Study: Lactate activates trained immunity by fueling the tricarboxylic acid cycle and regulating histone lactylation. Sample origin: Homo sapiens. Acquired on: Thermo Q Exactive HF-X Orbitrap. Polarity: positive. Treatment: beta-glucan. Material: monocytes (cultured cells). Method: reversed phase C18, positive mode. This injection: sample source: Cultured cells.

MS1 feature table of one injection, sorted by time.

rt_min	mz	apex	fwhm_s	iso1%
3.06	132.9582	2.3e5	15	-
3.06	140.0706	6.8e4	9	-
3.06	119.0855	2.4e4	15	-
3.06	141.0546	1.6e4	29	-
3.06	136.1121	5.2e3	39	-
3.06	129.0739	4.1e3	11	-
3.09	132.1018	2.8e5	126	-
3.09	90.0549	1.8e5	100	3
3.09	138.5413	1.1e5	8	-
3.09	150.0493	4.4e4	8	-
3.09	128.1069	3.5e4	16	-
3.09	116.0342	1.3e4	10	-
3.09	106.9434	8.1e3	23	-
3.09	98.0236	6.8e3	11	-
3.09	146.0270	5.2e3	22	-
3.09	137.1324	4.6e3	17	-
3.09	154.0610	3.6e3	16	-
3.12	143.1178	8.9e4	8	-
3.12	134.0633	1.6e4	5	-
3.12	88.0906	1.4e4	56	-
3.12	151.9651	9.7e3	192	-
3.12	125.1073	6.7e3	11	-
3.12	89.1072	6.2e3	80	-
3.14	86.0600	6.9e4	289	-
3.14	128.9480	5.2e3	14	-
3.14	76.0757	4.2e3	12	-
3.17	159.9691	2.9e5	121	-
3.17	111.0232	8.8e4	8	-
3.19	89.0789	3.5e5	55	-
3.19	156.1018	2.7e4	8	-
3.19	133.0344	1.2e4	23	-
3.19	103.0583	4.8e3	41	-
3.19	125.0346	4.6e3	19	-
3.22	132.9582	2.8e5	9	-
3.22	115.0389	8.2e4	8	-
3.22	155.0702	1.1e4	139	-
3.22	131.0815	5.1e3	55	-
3.25	143.9589	4.3e5	17	-
3.25	137.0089	8.0e4	6	-
3.25	90.9670	4.8e4	6	-
